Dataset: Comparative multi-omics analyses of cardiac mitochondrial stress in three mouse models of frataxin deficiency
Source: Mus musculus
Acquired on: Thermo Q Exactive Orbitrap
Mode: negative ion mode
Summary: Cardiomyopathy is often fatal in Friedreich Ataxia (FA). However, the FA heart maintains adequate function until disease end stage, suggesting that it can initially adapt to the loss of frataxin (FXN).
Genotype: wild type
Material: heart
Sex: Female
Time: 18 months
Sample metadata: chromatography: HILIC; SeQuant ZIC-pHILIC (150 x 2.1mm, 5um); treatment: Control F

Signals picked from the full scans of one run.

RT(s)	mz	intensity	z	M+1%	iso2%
597	141.980	2.7e4	-	-	-
599	88.063	9.5e4	-	-	-
599	359.100	7.0e4	-	-	-
599	161.057	4.3e4	-	-	-
599	189.040	4.3e4	-	-	-
599	169.050	3.9e4	-	-	-
599	196.025	3.1e4	-	-	-
599	195.041	2.7e4	-	-	-
599	158.939	2.3e4	-	-	-
599	135.056	2.1e4	-	-	-
599	185.045	2.0e4	-	-	-
600	130.101	1.4e5	-	-	-
600	916.478	1.0e5	-	-	-
600	200.023	7.1e4	-	-	-
600	142.014	4.4e4	-	-	-
600	113.060	4.1e4	-	-	-
600	130.080	4.1e4	-	-	-
600	169.025	2.9e4	-	-	-
600	198.049	2.8e4	-	-	-
600	153.056	2.4e4	-	-	-
600	181.025	2.3e4	-	-	-
601	97.028	5.5e4	-	-	-
601	283.068	4.1e4	-	-	-
601	125.045	3.6e4	-	-	-
601	173.045	3.2e4	-	-	-
601	121.039	2.5e4	-	-	-
601	116.043	2.3e4	-	-	-
602	89.037	1.4e5	-	-	-
602	98.007	9.5e4	-	-	-
602	154.055	6.8e4	-	-	-
602	130.071	5.8e4	-	-	-
602	108.020	5.0e4	-	-	-
602	414.170	5.0e4	-	-	-
602	96.020	4.8e4	-	-	-
602	490.220	4.8e4	-	-	-
602	559.247	4.5e4	-	-	-
602	129.859	4.2e4	-	-	-
602	378.104	3.6e4	-	-	-
602	122.072	3.5e4	-	-	-
602	692.313	2.7e4	-	-	-
602	114.002	2.7e4	-	-	-
602	138.028	2.6e4	-	-	-
603	173.009	1.4e5	-	-	-
603	132.030	1.1e5	-	-	-
603	112.083	9.1e4	-	-	-
603	118.046	8.3e4	-	-	-
603	174.041	8.2e4	-	-	-
603	315.086	7.7e4	-	-	-
603	249.120	7.5e4	-	-	-
603	154.087	6.0e4	-	-	-
603	162.031	4.6e4	-	-	-
603	341.150	2.8e4	-	-	-
605	72.009	1.6e5	-	-	-
605	88.062	1.4e5	-	-	-
605	89.046	7.7e4	-	-	-
605	119.048	4.9e4	-	-	-
605	150.042	3.4e4	-	-	-
605	191.010	2.2e4	-	-	-
606	169.008	1.2e5	-	-	-
606	202.083	3.4e4	-	-	-
606	126.056	3.4e4	-	-	-
606	136.051	3.2e4	-	-	-
606	158.057	3.1e4	-	-	-
606	309.094	2.6e4	-	-	-
607	155.059	1.3e5	-	-	-
607	292.067	5.0e4	-	-	-
607	241.092	3.6e4	-	-	-
607	125.900	3.5e4	-	-	-
607	306.100	3.4e4	-	-	-
607	328.078	3.2e4	-	-	-
607	190.051	2.9e4	-	-	-
607	182.009	2.6e4	-	-	-
607	416.201	2.0e4	-	-	-
608	367.105	1.6e5	-	-	-
608	310.078	9.1e4	-	-	-
608	206.067	8.4e4	-	-	-
608	128.046	5.7e4	-	-	-
608	253.987	5.1e4	-	-	-
608	126.021	4.7e4	-	-	-
608	366.109	4.5e4	-	-	-
608	264.058	4.5e4	-	-	-
608	169.062	4.2e4	-	-	-
608	230.077	3.4e4	-	-	-
608	216.088	3.1e4	-	-	-
608	132.038	3.0e4	-	-	-
608	188.035	2.8e4	-	-	-
608	160.040	2.8e4	-	-	-
608	158.127	2.8e4	-	-	-
608	140.072	2.7e4	-	-	-
608	87.045	2.4e4	-	-	-
608	149.987	2.4e4	-	-	-
608	119.025	2.2e4	-	-	-
609	309.132	1.4e5	-	-	-
609	239.077	1.3e5	-	-	-
609	166.018	6.0e4	-	-	-
609	381.132	4.2e4	-	-	-
609	215.039	4.0e4	-	-	-
609	268.104	3.8e4	-	-	-
609	164.994	3.4e4	-	-	-
609	436.165	3.2e4	-	-	-
609	291.167	3.2e4	-	-	-
609	118.018	2.8e4	-	-	-
609	139.023	2.4e4	-	-	-
609	201.077	2.4e4	-	-	-
609	263.035	2.4e4	-	-	-
609	170.082	2.1e4	-	-	-
609	183.041	2.0e4	-	-	-
611	154.069	7.9e4	-	-	-
611	167.013	7.5e4	-	-	-
611	112.021	5.5e4	-	-	-
611	217.058	5.3e4	-	-	-
611	139.051	5.1e4	-	-	-
611	271.102	5.0e4	-	-	-
611	118.041	3.5e4	-	-	-
611	225.062	3.1e4	-	-	-
611	177.048	2.5e4	-	-	-
611	144.992	2.1e4	-	-	-
612	122.976	1.5e5	-	-	-
612	88.043	1.3e5	-	-	-
612	307.113	1.3e5	-	-	-
612	170.043	8.8e4	-	-	-
612	89.027	7.3e4	-	-	-
612	140.986	6.9e4	-	-	-
612	154.018	6.1e4	-	-	-
612	246.029	5.5e4	-	-	-
612	150.991	5.3e4	-	-	-
612	150.001	4.4e4	-	-	-
612	89.002	3.4e4	-	-	-
612	245.114	2.7e4	-	-	-
612	250.145	2.6e4	-	-	-
612	210.983	2.3e4	-	-	-
612	120.035	2.2e4	-	-	-
613	161.045	1.3e5	-	-	-
613	226.039	1.1e5	-	-	-
613	160.061	5.5e4	-	-	-
613	398.094	5.3e4	-	-	-
613	191.067	4.9e4	-	-	-
613	161.009	4.3e4	-	-	-
613	236.005	4.3e4	-	-	-
613	230.052	3.4e4	-	-	-
613	331.113	3.4e4	-	-	-
613	94.981	3.1e4	-	-	-
613	88.012	2.8e4	-	-	-
613	115.921	2.3e4	-	-	-
614	228.993	8.8e4	-	-	-
614	288.076	8.0e4	-	-	-
614	294.083	7.6e4	-	-	-
614	239.040	5.7e4	-	-	-
614	125.047	4.9e4	-	-	-
614	98.967	4.7e4	-	-	-
614	226.012	4.2e4	-	-	-
614	196.061	3.9e4	-	-	-
614	236.065	3.5e4	-	-	-
614	187.010	3.1e4	-	-	-
614	149.988	2.7e4	-	-	-
614	256.236	2.7e4	-	-	-
614	116.972	2.1e4	-	-	-
614	192.088	1.8e4	-	-	-
615	254.015	1.6e5	-	-	-
615	149.045	6.9e4	-	-	-
615	161.057	5.8e4	-	-	-
615	146.966	5.5e4	-	-	-
615	151.018	5.2e4	-	-	-
615	327.046	4.9e4	-	-	-
615	170.997	3.9e4	-	-	-
615	491.094	3.3e4	-	-	-
615	111.045	2.9e4	-	-	-
615	139.999	2.5e4	-	-	-
615	197.057	2.5e4	-	-	-
617	208.985	1.1e5	-	-	-
617	145.014	1.0e5	-	-	-
617	140.046	5.8e4	-	-	-
617	135.025	5.3e4	-	-	-
617	174.992	4.9e4	-	-	-
617	315.093	4.4e4	-	-	-
617	353.096	4.1e4	-	-	-
617	150.042	3.5e4	-	-	-
617	127.999	3.5e4	-	-	-
617	151.999	3.0e4	-	-	-
617	164.028	2.6e4	-	-	-
617	173.118	2.3e4	-	-	-
617	168.066	2.1e4	-	-	-
617	162.056	2.0e4	-	-	-
617	118.005	2.0e4	-	-	-
618	370.058	1.4e5	-	-	-
618	335.050	1.2e5	-	-	-
618	279.077	9.6e4	-	-	-
618	103.004	8.4e4	-	-	-
618	304.071	8.2e4	-	-	-
618	413.071	8.2e4	-	-	-
618	182.032	7.2e4	-	-	-
618	136.891	7.1e4	-	-	-
618	230.016	4.7e4	-	-	-
618	182.046	4.3e4	-	-	-
618	208.061	4.0e4	-	-	-
618	320.092	2.6e4	-	-	-
618	135.895	1.9e4	-	-	-
619	323.079	9.8e4	-	-	-
619	521.033	9.0e4	-	-	-
619	411.983	6.5e4	-	-	-
